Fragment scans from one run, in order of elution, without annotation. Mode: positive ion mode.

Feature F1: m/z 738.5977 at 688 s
STRONG: [670.6063, 671.6163]
MEDIUM: [226.9503, 672.6185, 674.6029]
WEAK: [158.9594, 670.3901, 671.4739, 270.9659, 362.9079]

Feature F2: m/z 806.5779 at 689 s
STRONG: [670.6064, 671.6113]
MEDIUM: [226.9478, 672.6181, 526.2567]
WEAK: [674.5975, 670.4407, 200.9498, 362.9054, 673.6124, 673.5629, 158.9678, 295.9446, 430.8893]

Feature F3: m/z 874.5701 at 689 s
STRONG: [226.9492, 158.9614]
MEDIUM: [670.6027, 671.6104, 806.4849, 806.5238, 430.9196]
WEAK: [807.4986, 227.9534, 362.9320, 294.9318, 671.5439, 432.9099, 672.6151, 175.0423, 526.2677, 405.9865, 463.1496, 670.8558, 174.9442]

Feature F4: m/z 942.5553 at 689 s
STRONG: [226.9492]
MEDIUM: [158.9632, 670.6066]
WEAK: [294.9355, 671.6082, 227.9511, 806.5007, 362.9236, 808.5033, 674.6102, 430.9006, 672.6154, 526.2559, 146.9762]

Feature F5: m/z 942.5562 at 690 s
STRONG: [226.9488, 158.9621]
MEDIUM: [670.5970]
WEAK: [671.6060, 270.9765, 294.9350, 806.5064, 228.9550, 806.4543, 227.9529, 807.4982, 430.9117, 527.2479]

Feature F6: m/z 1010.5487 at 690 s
STRONG: [226.9479]
MEDIUM: [158.9620, 670.6114]
WEAK: [362.9153, 671.6061, 294.9410, 430.9007, 806.4916, 227.9555, 270.9797, 362.8847, 135.0034, 808.4664]

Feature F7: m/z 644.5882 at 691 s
STRONG: [264.2642, 644.5933]
MEDIUM: [282.2735, 252.2728, 226.9481, 158.9569]
WEAK: [200.9534, 218.9225, 226.8728, 442.1159]

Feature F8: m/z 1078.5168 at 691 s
STRONG: [226.9480]
MEDIUM: [158.9595, 430.9105, 362.9103, 294.9369]
WEAK: [806.4556, 670.6031, 227.9572, 270.9631, 806.4994, 566.8769, 807.4813, 671.6092, 807.4125]

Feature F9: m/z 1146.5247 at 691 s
STRONG: [226.9494, 362.9249]
MEDIUM: [430.9109, 294.9391]
WEAK: [362.8687, 498.8882, 158.9626, 670.5794, 671.6244, 294.9093, 270.9816, 336.9250, 1010.9257, 226.8899, 806.4735, 430.8369, 702.7912, 338.9365, 226.8648, 585.9745, 608.8948]

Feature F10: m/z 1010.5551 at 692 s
STRONG: [226.9489]
MEDIUM: [158.9622, 362.9272]
WEAK: [294.9362, 806.5015, 430.9124, 227.9527, 670.5912, 270.9771, 498.8861, 312.0501, 420.8925, 566.8776, 671.6169, 326.0170, 808.4850, 174.9974, 474.9408, 134.9906]

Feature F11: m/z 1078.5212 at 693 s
STRONG: [226.9496]
MEDIUM: [362.9220, 158.9641, 430.9064, 294.9298, 227.9537]
WEAK: [806.5173, 243.9429, 806.4639, 670.6134, 270.9620, 498.9086, 807.5084, 566.8977, 462.9288, 437.1969, 228.9468, 265.9634, 588.1282, 634.8503, 430.8490, 671.5406]

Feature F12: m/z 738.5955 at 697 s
STRONG: [670.6103, 226.9525, 671.6113]
MEDIUM: [158.9633, 672.5986, 674.5818]
WEAK: [362.9343, 670.4977, 134.9951, 430.9068, 329.2593, 270.9629, 362.9036, 327.2357, 514.3171, 381.9542, 200.9534, 353.8948]

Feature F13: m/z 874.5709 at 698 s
STRONG: [226.9509, 158.9611]
MEDIUM: [806.4839, 807.5003, 362.9267, 430.9146, 670.6173, 430.8698]
WEAK: [226.9056, 227.9404, 362.8884, 670.5739, 406.9438, 527.2236, 464.9105, 176.0588, 526.2681, 808.5280, 312.0452, 600.9763, 315.0060, 327.2249]

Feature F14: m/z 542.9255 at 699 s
STRONG: [134.9992]
MEDIUM: [270.9712, 200.9504, 226.9503, 132.9837]
WEAK: [162.0481, 158.9635, 204.9876, 540.5660, 257.2368]

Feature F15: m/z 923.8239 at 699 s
STRONG: [226.9504]
MEDIUM: [158.9573, 447.8973, 243.9427, 362.9103, 362.9364, 226.9144, 378.9084, 311.9052, 336.9180, 298.0178, 314.9854, 176.0672, 270.9713, 430.9103, 437.1944, 447.8710, 244.9810, 312.0110, 310.9870]
WEAK: [644.6175, 367.0839]

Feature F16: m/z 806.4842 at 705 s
STRONG: [226.9476, 670.6121]
MEDIUM: [806.4927, 526.2611, 671.6133, 430.9074, 362.9227, 270.9718, 158.9589, 671.5323, 135.0030, 226.9120, 262.9461]
WEAK: [314.9890, 751.5496, 356.0473, 527.2513, 176.0556, 142.9439, 243.9234, 605.5374, 627.5264]

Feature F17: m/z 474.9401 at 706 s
STRONG: [135.0003]
MEDIUM: [270.9774, 204.0580, 134.9683]
WEAK: [132.9823, 472.4738, 135.9988, 299.1217, 202.9780, 200.9593, 271.9828]

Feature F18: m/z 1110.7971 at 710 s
STRONG: [430.9098, 226.9492, 362.9250, 498.8999]
MEDIUM: [566.8851, 770.8188, 634.8660, 270.9719, 158.9621, 135.0024, 702.8803, 838.8304]
WEAK: [294.9320, 162.0474, 770.8777, 227.9598, 364.9203, 465.2151, 636.9038, 475.9173, 501.9905, 496.9306]

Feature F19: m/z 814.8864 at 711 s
STRONG: [270.9738, 226.9499]
MEDIUM: [134.9987, 200.9494, 338.9576, 184.0767, 362.9254]
WEAK: [271.9893, 811.5850, 204.0389, 406.9250, 146.9822, 406.9640, 336.9872, 344.0329, 474.9378, 430.9185, 272.9870, 294.8980, 340.9605, 227.9472, 202.9888]

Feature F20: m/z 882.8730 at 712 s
STRONG: [270.9758, 226.9490]
MEDIUM: [158.9597, 134.9992, 474.9371, 336.9263, 200.9487, 406.9536, 227.9540, 338.9708, 202.9931, 430.8757, 268.9614, 542.9230, 430.9136]
WEAK: [294.9429, 271.9825, 362.9390, 473.9424, 542.8765, 540.8983, 472.8692]

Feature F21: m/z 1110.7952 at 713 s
STRONG: [226.9496, 430.9093, 362.9234]
MEDIUM: [498.9058, 566.8930, 770.8663, 634.8665, 566.8561, 158.9606, 294.9302, 702.8604, 270.9719, 906.8243, 362.8400, 431.9127]
WEAK: [294.8477, 702.8192, 430.9854, 670.6447, 452.8852, 315.0015, 806.4853]

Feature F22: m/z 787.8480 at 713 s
STRONG: [226.9503, 184.0726]
MEDIUM: [243.9437, 158.9650, 134.9972, 315.0088, 312.0387, 362.9316, 314.9903, 227.9515, 270.9738]
WEAK: [311.9334, 380.9464, 486.2484, 200.9512, 312.9631, 265.9278, 161.1362, 244.9868, 449.9466, 247.0133, 378.9859]

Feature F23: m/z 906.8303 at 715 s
STRONG: [226.9505]
MEDIUM: [430.9107, 362.9240, 294.9362, 158.9603, 498.9002]
WEAK: [227.9542, 226.8871, 566.8854, 430.8556, 134.9987, 634.8730, 298.0165, 301.1245, 432.9702]

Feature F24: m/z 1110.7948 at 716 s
STRONG: [430.9167, 226.9529, 362.9265, 498.8966, 566.8917]
MEDIUM: [294.9376, 702.8787, 634.8801, 270.9798, 431.9297, 703.8643, 158.9620, 499.8986, 363.9277, 702.7958]
WEAK: [567.8964, 771.8253, 770.8588, 700.9546, 906.8256, 770.7896, 431.8959]

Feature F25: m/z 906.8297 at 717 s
STRONG: [226.9515, 362.9231]
MEDIUM: [430.9055, 294.9386, 158.9608]
WEAK: [498.9125, 270.9766, 364.9251, 227.9525, 566.8927, 634.8806, 431.9128, 294.9092, 200.9261, 363.9276, 158.9372, 432.9026]

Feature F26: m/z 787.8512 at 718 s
STRONG: [226.9485, 184.0713]
MEDIUM: [158.9597, 362.9187, 270.9723, 487.2657, 176.0518, 447.8752, 243.9247, 315.0128, 244.9780, 312.0365]
WEAK: [148.0001, 448.9433, 107.9640, 158.9359, 226.8923, 175.9556, 200.9538, 314.0204, 486.2435, 648.5692]

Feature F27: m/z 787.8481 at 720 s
STRONG: [226.9501, 184.0712]
MEDIUM: [243.9436, 158.9612, 200.9521, 226.9131, 362.9326, 314.9933, 312.0346, 135.0020, 107.9671, 486.2371]
WEAK: [227.9390, 448.9102, 294.9304, 244.9595, 270.9803, 244.9898, 216.9192, 362.9014, 379.9238, 311.0346]

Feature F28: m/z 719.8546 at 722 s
STRONG: [226.9497, 243.9437, 158.9647]
MEDIUM: [176.0636, 200.9502, 134.9961, 244.9826, 107.9662, 294.9323, 312.0374, 175.9451, 362.9294, 244.9378]
WEAK: [311.1036, 175.0222, 190.9723, 227.9467, 200.9203, 287.9419, 168.0021, 343.2231]

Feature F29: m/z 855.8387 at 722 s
STRONG: [226.9489, 243.9437]
MEDIUM: [362.9086, 158.9623, 200.9504, 430.9056, 379.9168, 447.9019, 294.9338, 244.9786]
WEAK: [175.9450, 134.9935, 176.0637, 270.9758, 199.0208, 524.9280, 175.9255, 336.9244, 312.0344, 380.9480, 226.0836, 447.8044]

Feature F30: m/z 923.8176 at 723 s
STRONG: [226.9509]
MEDIUM: [158.9598, 362.9328, 294.9410, 362.9029, 430.9111, 270.9841, 243.9310, 379.9152, 311.9301, 380.9635, 515.8844, 378.9256]
WEAK: [498.9012, 200.9548, 448.9136, 447.8727, 310.9768, 227.9527, 298.0242, 446.8997, 516.9275]

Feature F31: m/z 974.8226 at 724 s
STRONG: [226.9498, 430.9086, 362.9229]
MEDIUM: [158.9611, 294.9385, 270.9789, 498.8952]
WEAK: [430.8582, 566.8922, 134.9995, 216.9188, 228.9573, 431.9059, 158.9351, 227.9485, 404.9100, 634.8517, 499.8788, 634.8853, 363.9339, 780.4880, 200.9547]

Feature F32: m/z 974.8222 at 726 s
STRONG: [226.9509]
MEDIUM: [430.9134, 362.9218, 294.9393, 498.9015]
WEAK: [134.9987, 566.8790, 158.9628, 216.9076, 243.9400, 200.9517, 336.9308, 430.8566, 634.8698, 666.4846, 430.8000, 498.8362, 702.8470, 174.9562, 227.9413, 164.9208, 542.4848]

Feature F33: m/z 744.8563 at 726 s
STRONG: [200.9499, 226.9494, 270.9739]
MEDIUM: [135.0039, 336.9220, 158.9601, 544.2698, 200.9106, 472.9016, 404.9006]
WEAK: [218.9174, 268.9425, 464.2859, 202.9588, 338.9542, 227.9508, 362.9161, 271.9655, 408.9086, 269.9886, 231.1404, 226.8772]

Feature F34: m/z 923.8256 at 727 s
STRONG: [226.9515]
MEDIUM: [362.9219, 243.9363, 430.9209, 200.9516, 294.9331, 379.9232, 158.9631, 447.8984, 270.9730, 135.0020, 446.9166, 311.9351, 404.9213, 472.9037]
WEAK: [379.8866, 515.8869, 228.9484, 498.8536, 311.8995, 308.0445, 406.9556]

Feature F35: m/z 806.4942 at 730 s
STRONG: [806.4956, 526.2581, 226.9490]
MEDIUM: [146.9815, 158.9621, 627.5229, 200.9498, 524.2383, 527.2629, 751.5261, 148.0047, 605.5510, 528.2622, 528.2322]
WEAK: [486.2650, 544.2617, 804.4610, 625.4860, 243.9381, 804.5198, 232.9036, 362.9247]

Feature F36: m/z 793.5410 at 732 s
STRONG: [542.4859, 666.4795, 226.9531, 725.5560, 184.0746, 543.4865, 667.4893]
MEDIUM: [726.5400, 146.9774, 158.9636, 185.0736, 362.9242, 668.4784, 200.9530, 216.9254, 404.9217, 727.5766, 352.8927, 317.9091, 544.4702]
WEAK: [666.3146, 472.9003]

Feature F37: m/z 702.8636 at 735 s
STRONG: [226.9498, 184.0702]
MEDIUM: [158.9612, 362.9248]
WEAK: [430.9151, 227.9534, 185.0712, 294.9348]

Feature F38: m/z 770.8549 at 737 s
STRONG: [226.9488]
MEDIUM: [362.9240, 158.9605, 430.9135]
WEAK: [227.9517, 294.9388, 200.9498, 542.4947]

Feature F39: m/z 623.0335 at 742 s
STRONG: [540.0073, 623.0312, 477.9860]
MEDIUM: [558.0123, 475.9951, 393.9683, 455.9900, 415.9633, 351.9608, 413.9789, 541.0092, 331.9552, 287.9403]
WEAK: [353.9584, 311.9521, 349.9661, 457.9853, 371.9781, 478.9892, 373.9655, 289.9498, 455.9485]

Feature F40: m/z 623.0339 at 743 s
STRONG: [623.0288, 540.0046, 477.9901]
MEDIUM: [475.9927, 558.0143, 393.9736, 413.9759, 415.9677, 455.9886, 331.9542, 289.9462, 541.0039, 353.9626, 247.9367]
WEAK: [478.9950, 291.9379, 416.9568, 457.9829, 494.0125, 519.9888, 333.9467, 559.0030]

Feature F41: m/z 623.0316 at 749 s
STRONG: [623.0314, 540.0046, 477.9879, 558.0156]
MEDIUM: [393.9668, 455.9865, 475.9918, 415.9711, 413.9760, 540.9904, 331.9531, 351.9622, 289.9447, 290.9300]
WEAK: [291.9404, 539.8844, 395.9671, 373.9623, 416.9600, 457.9932, 269.9350, 478.9964]

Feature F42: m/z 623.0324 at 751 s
STRONG: [540.0074, 623.0333, 477.9892, 558.0169]
MEDIUM: [393.9678, 475.9911, 455.9866, 413.9764, 541.0101, 415.9706, 331.9532, 351.9574, 289.9372]
WEAK: [457.9860, 311.9489, 333.9493, 290.9291, 478.9845, 125.9911, 287.9456, 391.9725, 477.9164]

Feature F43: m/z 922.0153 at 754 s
STRONG: [301.1414, 922.0256]
MEDIUM: [302.1353]
WEAK: [644.0190, 226.9415, 212.9344, 510.7342, 294.8586, 870.2538, 599.6631]

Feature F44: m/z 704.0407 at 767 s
STRONG: [644.0131]
MEDIUM: [184.0749, 644.9968, 602.0260, 643.8989]
WEAK: [643.8244, 164.9207, 556.3269, 431.2066, 539.9845, 604.8774]

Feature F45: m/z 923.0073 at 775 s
STRONG: [301.1399, 923.0154]
MEDIUM: [302.1452]
WEAK: [301.0770, 643.9438, 480.1156, 302.1014, 319.1368, 540.8656, 303.1934]

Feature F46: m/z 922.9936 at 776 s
STRONG: [301.1397]
MEDIUM: [302.1459, 301.0901, 302.1092, 677.9725, 303.1395]
WEAK: [677.7102]

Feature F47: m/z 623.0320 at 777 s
STRONG: [540.0065, 623.0323, 477.9889]
MEDIUM: [558.0157, 475.9951, 393.9705, 455.9851, 413.9766, 415.9703, 541.0070, 331.9529, 351.9565]
WEAK: [289.9418, 353.9545, 457.9831, 559.0250, 478.9855, 333.9435, 395.9630, 287.9451, 291.9396, 329.9579]

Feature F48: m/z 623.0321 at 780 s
STRONG: [540.0071, 623.0321, 477.9915, 558.0164]
MEDIUM: [475.9951, 455.9847, 393.9687, 413.9747, 415.9674, 331.9510, 541.0068, 351.9596]
WEAK: [457.9824, 289.9424, 478.9827, 287.9499, 290.9255, 352.9424, 371.9619, 309.9520, 353.9536, 329.9577]

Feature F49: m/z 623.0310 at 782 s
STRONG: [540.0061, 623.0325, 477.9891, 558.0165]
MEDIUM: [393.9683, 475.9901, 413.9752, 455.9869, 541.0087, 415.9731, 331.9548]
WEAK: [351.9607, 125.9897, 289.9405, 457.9846, 353.9522, 290.9263, 269.9351, 395.9701, 287.9456, 478.9774, 291.9371]

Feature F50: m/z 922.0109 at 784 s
STRONG: [922.0157, 301.1394]
WEAK: [302.1328, 644.0221, 302.0954, 768.7330, 356.0543, 640.7718, 248.1220]

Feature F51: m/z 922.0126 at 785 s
STRONG: [922.0150, 301.1373]
MEDIUM: [643.9996]
WEAK: [622.0406, 134.9996, 302.1183, 140.0639, 303.1546, 320.1584]

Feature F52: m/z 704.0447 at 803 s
STRONG: [644.0198]
MEDIUM: [645.0060]
WEAK: [556.3657, 622.0283, 602.0323, 666.9747, 621.9835]

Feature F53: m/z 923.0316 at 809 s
STRONG: [301.1374, 923.0199, 302.1381]
MEDIUM: [789.9650, 644.0137, 304.2583, 291.0176, 738.3441]

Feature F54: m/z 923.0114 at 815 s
STRONG: [923.0216, 301.1343]
MEDIUM: [790.0013, 644.0103, 678.0100, 677.9628, 605.1964, 321.8648]

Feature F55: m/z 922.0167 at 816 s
STRONG: [922.0184]
MEDIUM: [301.1458, 789.9828]
WEAK: [303.1547, 302.1520]

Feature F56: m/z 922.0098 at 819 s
STRONG: [922.0169]
MEDIUM: [301.1350]
WEAK: [302.1493, 267.1126, 301.0239, 790.0181, 643.9748, 299.0457, 722.8147]

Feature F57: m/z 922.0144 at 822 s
STRONG: [922.0058, 301.1378]
WEAK: [677.9579, 302.1447, 789.9821, 677.8992, 283.8277, 209.9828, 644.0184, 300.9188, 135.0049]

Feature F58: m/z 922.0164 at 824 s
STRONG: [922.0122]
MEDIUM: [301.1411]
WEAK: [302.1371, 688.6899, 644.0149, 301.0649]

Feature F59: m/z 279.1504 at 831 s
STRONG: [149.0219]
MEDIUM: [150.0236, 148.9940, 233.1328, 191.0803]
WEAK: [218.1020, 121.0310, 207.0505, 117.0585, 151.0239]

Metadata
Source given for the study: animalia
Acquired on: maXis
Preparation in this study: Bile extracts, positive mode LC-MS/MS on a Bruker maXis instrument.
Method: positive mode LC-MS/MS, maXis
Material: bile
Title: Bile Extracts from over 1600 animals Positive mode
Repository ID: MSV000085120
